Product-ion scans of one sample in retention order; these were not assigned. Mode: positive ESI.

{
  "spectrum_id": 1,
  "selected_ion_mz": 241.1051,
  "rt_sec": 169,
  "MZ": [123.146,127.038,155.024,159.036,162.975,165.091,180.990,189.076,195.099,202.087,205.156,206.166,239.102,241.105],
  "I": [53,70,47,47,186,77,67,61,51,60,69,51,81,1000]
}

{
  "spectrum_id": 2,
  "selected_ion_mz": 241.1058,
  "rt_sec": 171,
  "MZ": [133.104,136.049,137.099,147.113,153.093,161.063,162.973,171.127,180.980,203.144,239.086,239.123,239.162,241.105],
  "I": [42,38,39,58,54,42,123,42,48,45,100,61,73,1000]
}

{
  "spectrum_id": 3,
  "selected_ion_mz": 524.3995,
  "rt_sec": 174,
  "MZ": [149.089,230.190,235.097,237.051,267.125,273.142,275.162,294.206,296.223,319.140,416.208,474.581,521.315,524.398],
  "I": [140,250,114,126,248,183,116,120,126,114,110,116,124,1000]
}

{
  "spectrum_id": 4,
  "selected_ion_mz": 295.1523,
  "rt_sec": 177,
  "MZ": [135.113,160.134,183.984,188.144,205.045,219.100,237.993,251.119,277.021,277.183,293.131,293.173,293.243,295.152],
  "I": [75,362,65,64,78,174,62,62,66,98,132,95,68,1000]
}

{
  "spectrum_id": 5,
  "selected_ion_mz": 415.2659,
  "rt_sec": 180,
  "MZ": [109.066,121.068,133.069,133.113,146.104,156.993,211.159,313.216,316.021,367.208,385.228,386.225,413.259,415.264],
  "I": [103,105,164,111,206,118,105,233,105,145,252,118,260,1000]
}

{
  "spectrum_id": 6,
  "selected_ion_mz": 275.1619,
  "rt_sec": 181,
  "MZ": [105.072,123.115,134.949,163.074,172.146,185.125,187.152,195.035,237.106,238.155,241.142,259.170,273.147,275.162],
  "I": [53,46,47,55,54,54,49,48,51,62,93,51,125,1000]
}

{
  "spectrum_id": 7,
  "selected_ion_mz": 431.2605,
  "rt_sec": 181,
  "MZ": [105.910,133.065,133.100,135.088,157.101,183.110,203.149,211.095,289.102,310.172,371.142,416.213,429.185,431.260],
  "I": [73,109,84,69,62,62,73,61,133,65,66,76,97,1000]
}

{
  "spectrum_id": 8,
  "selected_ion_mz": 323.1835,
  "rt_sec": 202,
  "MZ": [119.086,197.120,215.077,243.137,245.149,263.170,278.166,291.157,303.230,304.191,305.171,321.167,321.202,323.184],
  "I": [22,23,25,35,22,41,23,31,21,116,42,42,78,1000]
}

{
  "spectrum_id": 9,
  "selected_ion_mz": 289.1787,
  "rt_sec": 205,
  "MZ": [108.044,119.097,138.139,152.075,157.102,161.123,193.156,218.087,219.102,233.079,246.183,271.201,287.209,287.238],
  "I": [475,221,200,196,318,196,225,204,218,207,1000,282,325,204]
}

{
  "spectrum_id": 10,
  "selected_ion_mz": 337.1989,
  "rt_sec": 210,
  "MZ": [130.075,217.096,257.975,259.166,260.171,277.180,278.180,297.178,299.195,319.224,335.128,335.182,335.230,337.198],
  "I": [20,19,34,223,51,24,22,102,24,22,21,61,64,1000]
}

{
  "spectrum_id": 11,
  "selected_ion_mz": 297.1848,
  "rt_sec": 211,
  "MZ": [101.006,136.974,149.023,150.024,197.142,199.001,201.161,203.150,213.103,239.163,251.183,259.166,284.109,297.182],
  "I": [86,86,1000,121,91,100,125,99,97,92,96,354,177,122]
}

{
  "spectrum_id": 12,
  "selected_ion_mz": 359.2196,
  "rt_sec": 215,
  "MZ": [106.078,163.147,173.131,191.141,205.157,228.097,230.133,248.158,313.212,341.208,343.224,357.140,357.201,359.216],
  "I": [128,157,170,146,240,126,126,123,361,213,137,146,256,1000]
}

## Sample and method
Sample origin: Cyanobacteria
MS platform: maXis
Preparation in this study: Cyanobacterial extracts fractionated in 96-well plates, analyzed by LC-ESI-qToF MS/MS on a maXis instrument.
This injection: method: LC-ESI-qToF MS/MS, maXis
Data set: Cyanobacteria
MassIVE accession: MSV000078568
